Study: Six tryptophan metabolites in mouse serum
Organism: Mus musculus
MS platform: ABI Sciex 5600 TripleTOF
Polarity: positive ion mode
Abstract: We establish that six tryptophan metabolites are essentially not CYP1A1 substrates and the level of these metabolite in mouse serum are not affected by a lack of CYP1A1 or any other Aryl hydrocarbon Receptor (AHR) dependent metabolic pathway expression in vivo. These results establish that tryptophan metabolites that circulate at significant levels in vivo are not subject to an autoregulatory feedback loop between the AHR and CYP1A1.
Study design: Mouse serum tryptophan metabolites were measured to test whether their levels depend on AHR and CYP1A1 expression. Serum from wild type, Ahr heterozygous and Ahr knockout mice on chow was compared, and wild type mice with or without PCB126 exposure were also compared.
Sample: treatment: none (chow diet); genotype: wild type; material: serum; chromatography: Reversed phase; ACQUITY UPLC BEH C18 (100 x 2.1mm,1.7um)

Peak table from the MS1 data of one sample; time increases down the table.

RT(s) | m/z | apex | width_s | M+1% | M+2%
992 | 806.0580 | 1.0e3 | 8 | - | -
992 | 407.8453 | 9.8e2 | 31 | - | -
992 | 849.5515 | 9.5e2 | 21 | - | -
992 | 717.5211 | 9.1e2 | 47 | - | -
992 | 421.2414 | 7.2e2 | 49 | - | -
992 | 707.6010 | 5.3e2 | 18 | - | -
995 | 872.5499 | 1.3e3 | 39 | - | -
995 | 309.2768 | 9.3e2 | 13 | - | -
995 | 420.7472 | 8.9e2 | 28 | - | -
995 | 815.0464 | 7.3e2 | 26 | - | -
995 | 399.3390 | 6.3e2 | 52 | - | -
995 | 353.1557 | 4.6e2 | 44 | - | -
995 | 391.2864 | 4.4e2 | 23 | - | -
995 | 708.5024 | 4.2e2 | 18 | - | -
995 | 841.5714 | 3.4e2 | 26 | - | -
997 | 794.0529 | 1.4e3 | 21 | 59 | -
997 | 813.0320 | 1.1e3 | 28 | - | -
997 | 774.5570 | 1.0e3 | 54 | - | -
997 | 787.5314 | 9.4e2 | 21 | - | -
997 | 864.4602 | 7.5e2 | 18 | - | -
997 | 368.3390 | 3.6e2 | 23 | - | -
1000 | 892.5907 | 1.0e3 | 16 | - | -
1000 | 904.5466 | 9.7e2 | 16 | - | -
1000 | 812.5064 | 9.6e2 | 18 | - | -
1000 | 792.6912 | 9.1e2 | 54 | - | -
1000 | 824.5302 | 8.0e2 | 39 | - | -
1000 | 906.5601 | 7.7e2 | 23 | - | -
1000 | 409.2454 | 7.0e2 | 28 | - | -
1000 | 860.4813 | 6.1e2 | 18 | - | -
1000 | 560.3650 | 5.9e2 | 18 | - | -
1000 | 862.4913 | 5.7e2 | 36 | - | -
1002 | 584.8827 | 1.3e3 | 10 | - | -
1002 | 787.6585 | 1.2e3 | 62 | - | -
1002 | 706.5850 | 1.2e3 | 41 | - | -
1002 | 738.4989 | 1.0e3 | 62 | - | -
1002 | 730.5343 | 8.4e2 | 34 | - | -
1002 | 871.5563 | 7.0e2 | 13 | - | -
1002 | 823.0422 | 6.8e2 | 34 | - | -
1005 | 717.5819 | 1.0e3 | 26 | - | -
1005 | 353.2969 | 8.6e2 | 34 | - | -
1005 | 796.5412 | 7.6e2 | 31 | - | -
1005 | 403.3148 | 7.6e2 | 28 | - | -
1005 | 339.1614 | 6.9e2 | 16 | - | -
1008 | 184.0724 | 1.1e3 | 23 | - | -
1008 | 802.0432 | 8.7e2 | 44 | - | -
1008 | 619.4371 | 8.6e2 | 16 | - | -
1008 | 825.5536 | 8.2e2 | 28 | - | -
1008 | 867.6276 | 8.1e2 | 23 | - | -
1008 | 890.7613 | 4.7e2 | 39 | - | -
1010 | 827.5366 | 1.4e3 | 13 | - | -
1010 | 805.0509 | 1.3e3 | 47 | - | -
1010 | 772.5603 | 1.2e3 | 21 | - | -
1010 | 367.3337 | 1.2e3 | 49 | - | -
1010 | 824.0284 | 9.3e2 | 57 | - | -
1010 | 835.5156 | 8.7e2 | 18 | - | -
1010 | 820.5368 | 7.9e2 | 16 | - | -
1010 | 351.2867 | 7.8e2 | 21 | - | -
1010 | 818.0541 | 7.1e2 | 26 | - | -
1010 | 476.3058 | 5.6e2 | 26 | - | -
1010 | 752.5178 | 5.5e2 | 23 | - | -
1010 | 747.5620 | 5.5e2 | 16 | - | -
1010 | 357.8004 | 3.8e2 | 26 | - | -
1013 | 795.5681 | 1.3e3 | 62 | - | -
1013 | 841.3330 | 1.1e3 | 21 | - | -
1013 | 880.5713 | 7.9e2 | 34 | - | -
1013 | 384.3637 | 7.7e2 | 28 | - | -
1013 | 678.4640 | 6.9e2 | 16 | - | -
1013 | 796.7567 | 6.8e2 | 18 | - | -
1013 | 871.8850 | 6.7e2 | 65 | - | -
1013 | 848.5239 | 5.9e2 | 23 | - | -
1013 | 797.5758 | 4.1e2 | 23 | - | -
1015 | 786.5133 | 9.1e2 | 21 | - | -
1015 | 878.5317 | 8.7e2 | 18 | - | -
1015 | 803.5950 | 8.6e2 | 39 | - | -
1015 | 840.5723 | 8.1e2 | 26 | - | -
1015 | 930.5624 | 7.0e2 | 44 | - | -
1015 | 721.5790 | 5.6e2 | 41 | - | -
1015 | 702.4635 | 5.2e2 | 21 | - | -
1015 | 435.8061 | 4.7e2 | 18 | - | -
1015 | 774.6295 | 4.6e2 | 16 | - | -
1018 | 836.6624 | 1.3e3 | 49 | 44 | -
1018 | 479.3311 | 1.1e3 | 16 | - | -
1018 | 466.4081 | 9.3e2 | 18 | - | -
1018 | 868.5266 | 9.2e2 | 44 | - | -
1018 | 776.5261 | 8.3e2 | 28 | - | -
1018 | 526.4267 | 8.0e2 | 13 | - | -
1018 | 421.3438 | 7.3e2 | 18 | - | -
1018 | 430.3716 | 6.9e2 | 80 | - | -
1018 | 377.3254 | 6.3e2 | 21 | - | -
1018 | 510.4353 | 4.5e2 | 21 | - | -
1018 | 98.9600 | 4.2e2 | 75 | - | -
1018 | 60.0438 | 4.1e2 | 166 | - | -
1021 | 482.4014 | 1.3e3 | 18 | - | -
1021 | 896.5594 | 1.0e3 | 16 | - | -
1021 | 826.5774 | 1.0e3 | 57 | - | -
1021 | 799.5586 | 8.3e2 | 23 | - | -
1021 | 504.3422 | 6.6e2 | 13 | - | -
1021 | 793.0385 | 6.1e2 | 34 | - | -
1021 | 876.5605 | 5.6e2 | 21 | - | -
1021 | 465.3750 | 4.7e2 | 10 | - | -
